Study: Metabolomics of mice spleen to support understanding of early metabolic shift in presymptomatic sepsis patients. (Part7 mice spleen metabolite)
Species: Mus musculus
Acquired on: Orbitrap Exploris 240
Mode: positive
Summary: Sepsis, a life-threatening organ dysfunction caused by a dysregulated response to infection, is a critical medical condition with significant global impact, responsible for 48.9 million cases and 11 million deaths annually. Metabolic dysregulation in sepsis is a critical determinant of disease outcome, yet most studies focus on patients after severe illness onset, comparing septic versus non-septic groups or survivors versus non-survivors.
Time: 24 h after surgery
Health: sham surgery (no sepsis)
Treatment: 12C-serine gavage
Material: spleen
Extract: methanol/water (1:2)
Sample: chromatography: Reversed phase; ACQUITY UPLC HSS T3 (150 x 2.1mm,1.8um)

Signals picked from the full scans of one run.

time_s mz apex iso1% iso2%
381 462.890 3.3e5 77 -
381 418.265 2.6e5 - -
381 698.881 2.6e5 132 -
381 844.125 2.0e5 97 -
381 633.596 1.6e5 - -
381 686.867 1.5e5 - -
382 327.201 1.2e6 - -
382 621.805 1.2e6 61 -
382 662.867 9.8e5 102 -
382 699.132 4.1e5 47 -
382 627.833 3.2e5 53 -
382 623.329 2.6e5 - -
382 530.895 2.2e5 - -
382 418.891 2.1e5 81 -
382 451.212 1.9e5 - -
382 668.613 1.8e5 - -
382 839.121 1.7e5 - -
382 884.155 1.4e5 - -
382 225.110 1.1e5 - -
383 272.186 9.5e5 - -
383 433.879 7.7e5 56 -
383 329.150 6.2e5 - -
383 404.193 6.1e5 - -
383 333.156 4.4e5 - -
383 319.140 4.4e5 - -
383 253.164 4.3e5 - -
383 483.293 3.4e5 - -
383 681.837 3.2e5 69 -
383 416.212 2.7e5 41 -
383 262.119 2.0e5 - -
383 582.775 1.0e6 58 -
383 757.381 8.9e5 84 -
383 188.152 6.7e5 - -
383 723.732 4.3e5 106 -
383 384.549 3.7e5 74 -
383 684.876 3.6e5 - -
383 737.047 3.5e5 86 -
383 685.127 3.5e5 - -
383 811.449 2.6e5 - -
383 495.768 2.4e5 - -
383 537.256 2.0e5 78 -
383 760.402 2.0e5 103 -
383 523.229 2.0e5 - -
383 596.791 1.6e5 64 -
383 102.091 1.5e5 - -
383 283.213 1.1e5 - -
384 547.257 1.0e6 44 -
384 785.892 9.5e5 95 -
384 295.129 6.2e5 18 -
384 471.301 4.2e5 55 -
384 131.049 4.0e5 - -
384 601.319 3.9e5 52 -
384 500.782 3.4e5 - -
384 601.569 3.2e5 - -
384 756.081 3.1e5 97 -
384 439.267 2.0e5 - -
384 801.422 1.8e5 221 -
384 567.564 1.8e5 - -
384 332.218 1.5e5 - -
384 354.200 1.2e5 - -
385 163.075 1.2e6 - -
385 149.074 7.6e5 - -
385 576.913 5.9e5 - -
385 121.065 5.1e5 - -
385 261.127 5.0e5 - -
385 279.137 4.6e5 - -
385 960.515 4.5e5 107 -
385 577.113 4.2e5 - -
385 583.685 3.6e5 - -
385 726.381 3.2e5 - -
385 581.790 3.1e5 64 -
385 576.712 2.7e5 - -
385 726.134 2.5e5 - -
385 734.369 2.1e5 - -
385 734.118 2.0e5 121 -
385 612.339 1.5e5 - -
385 278.233 1.3e5 - -
385 263.142 1.0e6 - -
385 402.233 8.0e5 - -
385 301.119 6.4e5 - -
385 306.145 3.7e5 - -
385 649.342 2.3e5 - -
385 693.364 1.1e5 - -
386 412.259 5.4e5 70 -
386 390.740 3.7e5 - -
386 661.359 3.2e5 - -
386 326.208 1.6e5 - -
386 211.144 1.2e5 - -
387 85.328 1.2e6 - -
387 794.906 1.2e6 39 -
387 876.704 1.1e6 155 -
387 85.384 1.1e6 - -
387 302.150 9.6e5 - -
387 702.166 5.5e5 - -
387 742.647 4.9e5 81 -
387 742.395 4.5e5 109 -
387 701.765 4.5e5 - -
387 701.966 3.5e5 - -
387 672.010 3.3e5 81 -
387 537.600 3.3e5 - -
